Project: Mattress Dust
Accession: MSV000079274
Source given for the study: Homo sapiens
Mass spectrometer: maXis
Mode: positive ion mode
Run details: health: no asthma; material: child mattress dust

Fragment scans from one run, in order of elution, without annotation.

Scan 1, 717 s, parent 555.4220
555.4225 100
124.0864 5
553.4288 2
98.9835 1

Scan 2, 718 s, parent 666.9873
173.1541 100
231.1957 26
117.0916 20
174.1570 19
175.1288 17

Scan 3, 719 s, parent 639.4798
639.4796 100
637.5164 5

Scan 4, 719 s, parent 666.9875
173.1538 100
664.5424 57
601.4286 34
214.1536 33
289.2348 33
185.1302 32
231.1948 32
429.2806 32
175.1347 28
369.2530 28
311.2989 26

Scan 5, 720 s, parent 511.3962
511.3967 100

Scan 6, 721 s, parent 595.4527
595.4544 100
593.4905 2

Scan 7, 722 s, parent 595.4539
595.4548 100
593.4702 4

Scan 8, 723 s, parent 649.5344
649.5342 100
647.4822 16

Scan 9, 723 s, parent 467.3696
467.3712 100
465.3678 6

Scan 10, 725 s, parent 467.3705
467.3702 100

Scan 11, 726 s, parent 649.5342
649.5375 100
647.4865 9

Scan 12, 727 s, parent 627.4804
627.4802 100
625.4807 3

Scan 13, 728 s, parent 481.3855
481.3849 100
480.5497 5
481.5529 3

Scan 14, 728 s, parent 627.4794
627.4792 100
625.4639 4

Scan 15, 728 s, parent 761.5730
761.5744 100
283.2605 6

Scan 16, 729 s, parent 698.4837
698.4831 100
695.5427 10
696.5449 8
173.1512 6

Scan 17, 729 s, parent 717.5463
717.5453 100
714.5198 12
715.5163 5
713.5143 2

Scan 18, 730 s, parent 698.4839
698.4841 100
173.1521 6
695.5391 6
696.5533 4

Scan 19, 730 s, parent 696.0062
173.1525 100
231.1918 47
115.1116 45
693.5300 33

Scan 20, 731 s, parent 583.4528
583.4525 100
581.4429 6
326.3035 2
580.4915 2

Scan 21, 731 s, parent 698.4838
698.4841 100
173.1543 5
695.5402 3
696.5487 2
371.2447 2

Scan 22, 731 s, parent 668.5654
177.1109 100
133.0856 97
227.1996 67
228.2038 62
665.5259 42
371.2231 31
134.0870 25

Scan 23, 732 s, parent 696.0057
173.1528 100
231.1945 44
233.1730 31
115.1129 28
117.0923 25
214.1548 24

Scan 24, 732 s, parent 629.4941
629.4942 100
627.4781 3

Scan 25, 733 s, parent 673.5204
673.5204 100
670.4922 22
671.4966 11

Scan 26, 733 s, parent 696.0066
173.1518 100
214.1543 35
185.1335 31
233.1736 25
117.0921 24
231.1949 22
387.2824 19
429.2820 19
115.1123 17

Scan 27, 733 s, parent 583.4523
583.4519 100
581.4651 4
326.3105 4
133.0878 4
282.2772 3
327.3048 2
580.4933 2

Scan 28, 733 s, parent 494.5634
494.5641 100
270.3142 9

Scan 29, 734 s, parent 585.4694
585.4692 100
583.4541 10
326.3029 1

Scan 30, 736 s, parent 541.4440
541.4436 100
539.4276 19

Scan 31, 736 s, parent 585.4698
585.4695 100
583.4517 10
326.3021 4

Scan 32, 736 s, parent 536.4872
199.1687 100
185.1526 49
171.1407 23
200.1740 23
239.1466 17

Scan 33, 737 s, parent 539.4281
539.4279 100
228.1949 7
398.3232 5
324.2870 3
229.1967 2
240.1618 1

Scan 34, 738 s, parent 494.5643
494.5652 100
270.3156 8

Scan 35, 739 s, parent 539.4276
539.4270 100
228.1961 14
398.3282 5
324.2879 4

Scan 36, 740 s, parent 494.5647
494.5657 100
270.3153 8

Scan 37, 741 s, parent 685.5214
685.5201 100
682.5692 11
683.4861 5
355.0655 4
683.5350 4

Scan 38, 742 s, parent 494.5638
494.5642 100
270.3130 4

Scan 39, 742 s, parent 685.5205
685.5202 100
682.5659 11
683.5393 5

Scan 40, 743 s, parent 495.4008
495.4001 100
270.3143 9
242.2837 2

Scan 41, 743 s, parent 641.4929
641.4926 100
283.2613 13
639.4971 6
227.1966 6
284.2627 5
638.5298 5

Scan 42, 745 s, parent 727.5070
727.5054 100
725.5897 28
173.1533 7
231.1954 4

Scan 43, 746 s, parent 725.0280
173.1530 100
721.5622 41
214.1519 38
722.5665 38
311.2099 36
231.1921 35

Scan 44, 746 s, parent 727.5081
727.5066 100
725.5890 21
173.1541 7
115.1140 4
231.1961 4

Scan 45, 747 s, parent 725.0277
173.1542 100
115.1128 40
722.5550 39
284.2708 31
185.1328 30
371.2383 28
721.5498 27

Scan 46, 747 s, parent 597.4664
597.4687 100
595.4591 11
309.2774 6
227.1994 4

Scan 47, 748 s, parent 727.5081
727.5086 100
173.1533 10
725.5933 6
115.1130 4
231.1950 2

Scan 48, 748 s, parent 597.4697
597.4695 100
595.4513 4
309.2780 3

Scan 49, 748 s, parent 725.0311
173.1532 100
115.1108 55
231.1948 47
429.2806 38
371.2377 36
214.1542 36
722.5601 35
185.1346 34

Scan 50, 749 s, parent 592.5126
199.1692 100
590.5980 26
171.1369 19
200.1734 16
185.1535 9
590.5004 9
309.3258 9
172.1387 7
281.2926 7
227.2000 6

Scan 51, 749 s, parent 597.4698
597.4702 100
595.4915 2
309.2761 2
